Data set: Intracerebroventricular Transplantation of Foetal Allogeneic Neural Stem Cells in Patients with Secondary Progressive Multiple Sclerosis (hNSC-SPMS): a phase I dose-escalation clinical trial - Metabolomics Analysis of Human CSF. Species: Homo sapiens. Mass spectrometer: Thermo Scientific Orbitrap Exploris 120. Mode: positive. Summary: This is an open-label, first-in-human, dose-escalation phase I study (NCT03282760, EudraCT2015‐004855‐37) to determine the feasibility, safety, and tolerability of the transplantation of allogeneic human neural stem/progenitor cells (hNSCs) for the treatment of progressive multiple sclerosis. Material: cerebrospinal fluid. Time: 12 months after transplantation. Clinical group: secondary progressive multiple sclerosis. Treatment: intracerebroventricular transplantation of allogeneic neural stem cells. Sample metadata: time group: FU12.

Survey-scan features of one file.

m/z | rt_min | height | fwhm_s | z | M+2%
689.1618 | 3.64 | 1.2e5 | 2 | 1 | 36
768.1365 | 3.64 | 1.2e5 | 3 | - | -
688.1615 | 3.64 | 1.6e5 | 2 | - | -
762.1811 | 3.65 | 3.3e5 | 2 | 1 | 50
767.1365 | 3.65 | 1.4e5 | 3 | - | -
542.1213 | 3.65 | 5.8e4 | 4 | - | -
124.0871 | 3.65 | 7.8e5 | 1 | - | -
113.0711 | 3.65 | 6.5e5 | 1 | - | -
87.0918 | 3.65 | 3.9e5 | 1 | - | -
165.1134 | 3.65 | 7.8e4 | 1 | - | -
689.4824 | 3.65 | 7.2e4 | 2 | - | -
801.1578 | 3.65 | 5.9e4 | 3 | - | -
114.0663 | 3.65 | 5.5e4 | 1 | - | -
127.0867 | 3.65 | 5.1e4 | 10 | - | -
310.3105 | 3.67 | 2.6e5 | 2 | 1 | -
746.1538 | 3.67 | 7.2e4 | 4 | - | -
780.1929 | 3.67 | 7.4e5 | 2 | - | -
807.2621 | 3.67 | 3.3e5 | 4 | - | -
430.0888 | 3.67 | 1.4e5 | 4 | - | -
329.1595 | 3.67 | 9.4e4 | 1 | - | -
640.5008 | 3.67 | 7.0e4 | 2 | - | -
383.0442 | 3.67 | 5.8e4 | 1 | - | -
917.1647 | 3.68 | 2.9e5 | 4 | 1 | 62
167.0554 | 3.68 | 1.8e5 | 2 | - | -
174.1277 | 3.68 | 1.4e5 | 25 | - | -
766.5750 | 3.68 | 6.8e4 | 4 | - | -
298.0819 | 3.68 | 1.9e5 | 2 | - | -
645.4547 | 3.68 | 1.9e5 | 1 | 1 | -
765.1594 | 3.68 | 1.5e5 | 4 | - | -
790.2466 | 3.68 | 1.2e5 | 3 | - | -
448.1169 | 3.68 | 1.1e5 | 2 | - | -
299.0794 | 3.68 | 9.8e4 | 4 | - | -
100.1123 | 3.68 | 9.4e4 | 6 | - | -
297.0825 | 3.69 | 8.0e5 | 4 | - | -
223.0637 | 3.69 | 7.7e5 | 4 | - | -
299.0617 | 3.69 | 5.7e5 | 4 | - | -
248.0589 | 3.69 | 4.5e5 | 4 | - | -
725.1634 | 3.69 | 4.5e5 | 3 | 1 | 38
429.0889 | 3.69 | 4.1e5 | 4 | - | -
373.0981 | 3.69 | 4.0e5 | 4 | - | -
766.1615 | 3.69 | 3.2e5 | 2 | - | -
535.1706 | 3.69 | 3.2e5 | 3 | - | -
322.0778 | 3.69 | 3.0e5 | 4 | - | -
149.0448 | 3.69 | 1.5e5 | 3 | - | -
808.2621 | 3.69 | 1.3e5 | 4 | - | -
431.0857 | 3.69 | 1.2e5 | 4 | - | -
391.1088 | 3.69 | 1.1e5 | 2 | - | -
390.1117 | 3.69 | 1.0e5 | 3 | - | -
301.0586 | 3.69 | 8.7e4 | 3 | - | -
373.1049 | 3.69 | 5.9e4 | 4 | - | -
188.0922 | 3.69 | 5.7e4 | 4 | - | -
503.1080 | 3.69 | 6.2e5 | 3 | 1 | 21
849.1759 | 3.69 | 4.3e5 | 4 | 1 | 43
281.0513 | 3.69 | 2.1e5 | 2 | - | -
768.1620 | 3.69 | 1.2e5 | 4 | - | -
300.0612 | 3.69 | 1.2e5 | 4 | - | -
820.0775 | 3.69 | 1.2e5 | 2 | - | -
373.0806 | 3.69 | 1.0e5 | 2 | - | -
415.0365 | 3.69 | 1.0e5 | 2 | - | -
308.0257 | 3.70 | 2.8e5 | 4 | - | -
225.0605 | 3.70 | 1.0e5 | 2 | - | -
249.0585 | 3.70 | 7.2e4 | 3 | - | -
595.1553 | 3.70 | 6.9e4 | 5 | - | -
372.1003 | 3.70 | 5.4e5 | 4 | - | -
389.1118 | 3.70 | 5.0e5 | 3 | - | -
601.4290 | 3.70 | 3.6e5 | 2 | 1 | -
447.1167 | 3.70 | 3.3e5 | 4 | - | -
224.0633 | 3.70 | 2.1e5 | 3 | - | -
359.0286 | 3.70 | 2.1e5 | 4 | - | -
767.1625 | 3.70 | 1.6e5 | 3 | - | -
789.1799 | 3.70 | 1.2e5 | 3 | - | -
84.0445 | 3.70 | 1.2e5 | 2 | - | -
67.0416 | 3.70 | 1.1e5 | 4 | - | -
271.2268 | 3.70 | 9.5e4 | 2 | - | -
374.0979 | 3.70 | 7.1e4 | 4 | - | -
341.0177 | 3.70 | 6.8e4 | 4 | - | -
309.0253 | 3.70 | 5.3e4 | 2 | - | -
382.0445 | 3.70 | 1.6e5 | 4 | - | -
190.0714 | 3.70 | 7.6e4 | 1 | - | -
79.0291 | 3.71 | 1.2e5 | 6 | - | -
170.0964 | 3.72 | 9.6e4 | 5 | - | -
114.0736 | 3.72 | 6.1e4 | 4 | - | -
557.4026 | 3.72 | 5.6e5 | 2 | 1 | -
552.4475 | 3.72 | 1.5e5 | 2 | 1 | -
158.0964 | 3.72 | 1.3e5 | 11 | - | -
732.2240 | 3.73 | 8.8e4 | 2 | - | -
110.5218 | 3.73 | 7.8e4 | 2 | - | -
924.2711 | 3.73 | 7.7e4 | 4 | - | -
80.0495 | 3.73 | 6.6e5 | 23 | - | -
727.1439 | 3.73 | 5.6e4 | 1 | - | -
912.1983 | 3.73 | 5.5e4 | 2 | - | -
513.3765 | 3.74 | 5.8e5 | 2 | 1 | -
508.4212 | 3.74 | 7.7e4 | 2 | - | -
808.2238 | 3.74 | 6.3e4 | 2 | 1 | -
87.0918 | 3.74 | 3.9e5 | 1 | - | -
101.0712 | 3.74 | 2.0e5 | 2 | - | -
745.1541 | 3.74 | 1.3e5 | 2 | 1 | 55
88.0758 | 3.74 | 7.6e4 | 8 | - | -
103.9555 | 3.75 | 5.7e5 | 3 | - | -
841.1551 | 3.75 | 5.6e4 | 3 | - | -
845.1131 | 3.75 | 5.4e4 | 2 | 1 | -
469.3502 | 3.75 | 4.9e5 | 2 | 1 | -
336.3262 | 3.75 | 1.8e5 | 3 | - | -
931.2020 | 3.75 | 8.8e4 | 3 | - | -
464.3948 | 3.75 | 5.6e4 | 2 | - | -
590.2672 | 3.76 | 2.4e5 | 2 | 1 | 22
527.3922 | 3.76 | 5.0e4 | 2 | - | -
69.0446 | 3.76 | 2.2e5 | 5 | - | -
127.0867 | 3.76 | 6.2e4 | 5 | - | -
103.9555 | 3.77 | 6.0e5 | 1 | - | -
270.9777 | 3.77 | 1.6e5 | 4 | - | -
784.0780 | 3.77 | 1.4e5 | 2 | 1 | -
771.0701 | 3.77 | 1.3e5 | 3 | 2 | -
797.0843 | 3.77 | 1.3e5 | 3 | - | -
293.2087 | 3.77 | 1.1e5 | 3 | - | -
541.1212 | 3.77 | 7.7e4 | 2 | - | -
856.2090 | 3.77 | 5.3e4 | 2 | - | -
406.9526 | 3.77 | 5.1e4 | 2 | - | -
540.8898 | 3.77 | 5.7e5 | 2 | 1 | -
876.5709 | 3.77 | 4.9e5 | 2 | 1 | 18
782.0613 | 3.77 | 4.4e5 | 2 | 1 | -
808.0768 | 3.77 | 3.2e5 | 2 | 1 | -
900.5712 | 3.77 | 2.7e5 | 2 | 1 | 23
916.5269 | 3.77 | 2.5e5 | 2 | 1 | -
411.0939 | 3.77 | 1.6e5 | 2 | 1 | -
141.1023 | 3.77 | 1.2e5 | 4 | - | -
769.5606 | 3.77 | 1.2e5 | 3 | 2 | -
833.6515 | 3.77 | 1.1e5 | 2 | - | -
217.1046 | 3.77 | 1.1e5 | 24 | - | -
862.5546 | 3.77 | 1.0e5 | 2 | - | -
383.2041 | 3.77 | 9.8e4 | 3 | - | -
828.5605 | 3.77 | 8.8e4 | 2 | - | -
353.2663 | 3.77 | 8.7e4 | 2 | - | -
795.2037 | 3.77 | 8.7e4 | 3 | - | -
483.3658 | 3.77 | 8.5e4 | 2 | - | -
933.2031 | 3.77 | 8.4e4 | 3 | 1 | -
809.6954 | 3.77 | 8.2e4 | 2 | 1 | -
704.2125 | 3.77 | 7.8e4 | 3 | - | -
850.0490 | 3.77 | 7.1e4 | 1 | - | -
321.2400 | 3.77 | 6.9e4 | 2 | - | -
942.5420 | 3.77 | 6.9e4 | 2 | 1 | -
884.5453 | 3.77 | 6.8e4 | 1 | - | -
407.3460 | 3.77 | 5.7e4 | 2 | - | -
814.5457 | 3.77 | 5.6e4 | 2 | 2 | -
794.5674 | 3.78 | 5.7e5 | 3 | 2 | -
216.9227 | 3.78 | 4.8e5 | 2 | - | -
102.1280 | 3.78 | 4.4e5 | 3 | - | -
856.5835 | 3.78 | 3.2e5 | 2 | 1 | 27
420.8851 | 3.78 | 2.8e5 | 2 | - | -
807.0694 | 3.78 | 2.8e5 | 2 | - | -
352.8976 | 3.78 | 2.5e5 | 1 | - | -
556.8602 | 3.78 | 2.2e5 | 1 | - | -
918.5414 | 3.78 | 1.9e5 | 2 | - | -
218.9198 | 3.78 | 1.7e5 | 1 | - | -
790.5730 | 3.78 | 1.6e5 | 2 | 1 | -
944.5579 | 3.78 | 1.3e5 | 2 | 1 | -
760.8230 | 3.78 | 1.1e5 | 1 | - | -
815.5526 | 3.78 | 1.1e5 | 2 | 1 | -
818.6049 | 3.78 | 1.0e5 | 2 | - | -
422.8822 | 3.78 | 1.0e5 | 1 | - | -
261.1309 | 3.78 | 1.0e5 | 24 | - | -
367.2456 | 3.78 | 9.9e4 | 2 | - | -
835.6674 | 3.78 | 9.9e4 | 2 | - | -
796.2047 | 3.78 | 9.0e4 | 2 | 1 | -
932.2037 | 3.78 | 8.6e4 | 3 | - | -
398.3406 | 3.78 | 8.6e4 | 1 | - | -
354.8947 | 3.78 | 8.2e4 | 2 | - | -
896.5482 | 3.78 | 8.1e4 | 1 | 2 | -
105.0425 | 3.78 | 8.1e4 | 3 | - | -
291.1931 | 3.78 | 6.9e4 | 3 | - | -
406.3381 | 3.78 | 6.6e4 | 2 | - | -
566.1761 | 3.78 | 6.3e4 | 1 | - | -
930.5421 | 3.78 | 6.0e4 | 2 | 2 | -
819.0691 | 3.78 | 5.8e4 | 3 | - | -
788.5580 | 3.78 | 5.2e4 | 3 | - | -
185.1148 | 3.78 | 5.0e4 | 2 | - | -
838.8389 | 3.78 | 8.4e5 | 1 | - | -
608.8773 | 3.78 | 6.5e5 | 2 | - | -
850.5552 | 3.78 | 6.3e5 | 2 | 1 | 16
906.8266 | 3.78 | 5.3e5 | 1 | - | -
472.9021 | 3.78 | 5.2e5 | 2 | - | -
707.1696 | 3.78 | 4.5e5 | 3 | 1 | 43
781.0538 | 3.78 | 2.8e5 | 2 | - | -
488.8727 | 3.78 | 2.7e5 | 1 | - | -
135.0030 | 3.78 | 2.6e5 | 3 | - | -
874.5550 | 3.78 | 2.6e5 | 2 | 1 | -
820.5829 | 3.78 | 2.5e5 | 2 | 2 | -
744.8524 | 3.78 | 2.3e5 | 1 | - | -
816.5884 | 3.78 | 2.2e5 | 2 | 1 | -
793.5598 | 3.78 | 2.1e5 | 2 | 2 | -
676.8648 | 3.78 | 1.9e5 | 2 | - | -
624.8478 | 3.78 | 1.6e5 | 1 | - | -
819.5746 | 3.78 | 1.6e5 | 2 | 2 | -
880.8267 | 3.78 | 1.2e5 | 1 | - | -
692.8348 | 3.78 | 1.2e5 | 1 | - | -
797.5888 | 3.78 | 1.1e5 | 3 | - | -
585.2712 | 3.78 | 1.0e5 | 2 | - | -
490.8697 | 3.78 | 9.1e4 | 1 | - | -
307.1880 | 3.78 | 8.5e4 | 3 | - | -
829.5670 | 3.78 | 7.8e4 | 2 | 1 | -
